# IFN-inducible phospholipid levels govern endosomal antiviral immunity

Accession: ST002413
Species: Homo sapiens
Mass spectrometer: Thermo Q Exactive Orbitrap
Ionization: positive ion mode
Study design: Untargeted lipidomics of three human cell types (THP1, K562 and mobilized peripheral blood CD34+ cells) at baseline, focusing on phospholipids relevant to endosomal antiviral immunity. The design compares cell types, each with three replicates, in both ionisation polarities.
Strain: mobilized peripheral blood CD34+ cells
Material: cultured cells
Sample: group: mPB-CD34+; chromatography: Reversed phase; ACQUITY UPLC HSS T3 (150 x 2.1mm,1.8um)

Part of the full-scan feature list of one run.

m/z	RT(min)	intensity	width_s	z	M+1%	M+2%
140.0383	10.11	9.5e3	7	-	-	-
206.9920	10.12	4.6e4	112	-	-	-
660.5410	10.12	1.9e4	7	-	-	-
254.9929	10.12	1.1e4	7	-	-	-
215.0099	10.12	1.0e4	15	-	-	-
190.0121	10.14	1.9e4	103	-	-	-
544.4936	10.14	1.5e4	5	-	-	-
420.3188	10.14	1.1e4	8	-	-	-
238.0610	10.15	4.0e4	159	-	-	-
497.4565	10.15	2.5e4	9	-	-	-
732.5538	10.15	2.3e4	7	-	-	-
222.0399	10.15	1.8e4	150	-	-	-
549.4498	10.15	1.7e4	6	-	-	-
509.4565	10.15	1.6e4	6	-	-	-
316.2122	10.15	1.4e4	8	-	-	-
604.5299	10.15	1.3e4	10	-	-	-
854.5838	10.15	1.3e4	10	-	-	-
614.4116	10.15	1.1e4	14	-	-	-
496.9004	10.15	1.0e4	9	-	-	-
177.9783	10.15	1.0e4	12	-	-	-
213.9663	10.15	9.8e3	9	-	-	-
199.0756	10.15	9.3e3	5	-	-	-
219.0049	10.17	9.6e4	165	-	-	-
160.0168	10.17	7.9e4	181	-	-	-
728.6037	10.17	6.4e4	16	1	48	-
582.5097	10.17	3.1e4	7	1	34	-
733.5583	10.17	2.9e4	17	-	-	-
720.5890	10.17	2.4e4	7	-	-	-
777.5619	10.17	2.0e4	14	-	-	-
716.4255	10.17	1.8e4	62	-	-	-
587.4645	10.17	1.8e4	5	-	-	-
311.2581	10.17	1.4e4	4	-	-	-
301.1412	10.17	1.3e4	46	-	-	-
547.4714	10.17	1.1e4	4	-	-	-
134.1448	10.17	1.1e4	26	-	-	-
172.9757	10.17	1.1e4	16	-	-	-
572.4886	10.18	8.5e4	7	1	41	-
517.4254	10.18	6.3e4	11	1	42	28
201.9756	10.18	4.1e4	154	-	-	-
192.9445	10.18	3.1e4	127	-	-	-
613.5151	10.18	2.9e4	5	-	-	-
200.1645	10.18	1.3e4	40	-	-	-
302.9048	10.18	1.1e4	10	-	-	-
746.6053	10.20	7.8e4	8	1	46	-
577.4436	10.20	1.5e4	3	-	-	-
702.5431	10.21	5.9e4	6	1	47	-
250.9032	10.21	1.3e4	10	-	-	-
640.5876	10.21	1.1e4	5	-	-	-
132.1331	10.23	2.3e4	23	-	-	-
362.8997	10.23	9.6e3	7	-	-	-
796.5263	10.24	4.4e4	5	1	55	-
178.0500	10.24	3.6e4	147	-	-	-
570.5093	10.24	1.6e4	5	-	-	-
634.5405	10.24	1.4e4	3	-	-	-
784.6169	10.24	1.2e4	7	-	-	-
742.6190	10.26	6.7e4	7	1	44	-
759.6370	10.26	5.9e4	7	1	59	-
864.6474	10.26	4.3e4	8	1	50	-
223.0057	10.26	4.1e4	108	-	-	-
784.5817	10.26	3.3e4	9	1	43	-
800.5562	10.26	3.1e4	7	1	57	-
618.5453	10.26	2.7e4	14	1	48	-
840.6312	10.26	1.4e4	12	-	-	-
840.5469	10.26	1.1e4	4	-	-	-
204.9951	10.27	7.5e4	137	-	-	-
818.5667	10.27	6.2e4	4	1	49	-
235.2331	10.27	3.4e4	10	-	-	-
225.0025	10.27	2.7e4	104	-	-	-
249.2483	10.27	2.5e4	10	-	-	-
734.4363	10.27	1.7e4	28	-	-	-
183.1789	10.27	1.5e4	21	-	-	-
772.6205	10.27	1.4e4	7	-	-	-
633.5645	10.27	1.2e4	7	-	-	-
141.1026	10.27	1.1e4	11	-	-	-
222.0649	10.27	1.1e4	12	-	-	-
728.5588	10.29	3.0e4	7	1	42	-
589.4948	10.29	2.8e4	9	-	-	-
553.4227	10.29	1.4e4	7	-	-	-
134.1451	10.29	1.1e4	17	-	-	-
810.5981	10.30	6.5e4	9	-	-	-
890.6631	10.30	3.7e4	7	1	59	-
785.6516	10.30	2.9e4	9	1	56	-
895.5749	10.30	1.6e4	7	-	-	-
165.9654	10.30	1.3e4	70	-	-	-
596.5246	10.30	1.2e4	5	-	-	-
563.4645	10.32	7.2e4	4	1	27	-
558.5092	10.32	6.5e4	5	1	35	-
790.5319	10.32	4.3e4	4	1	50	-
658.5616	10.32	3.4e4	10	1	45	-
833.6492	10.32	2.8e4	7	-	-	-
632.5607	10.32	2.6e4	12	-	-	-
285.2423	10.32	2.1e4	12	-	-	-
169.1639	10.32	2.1e4	18	-	-	-
875.5120	10.32	1.8e4	4	-	-	-
297.2424	10.32	1.7e4	619	-	-	-
578.9032	10.32	1.6e4	17	-	-	-
612.9847	10.32	1.4e4	21	-	-	-
641.5352	10.32	1.3e4	7	-	-	-
814.6314	10.33	7.0e4	8	1	52	-
523.4720	10.33	6.4e4	5	1	34	-
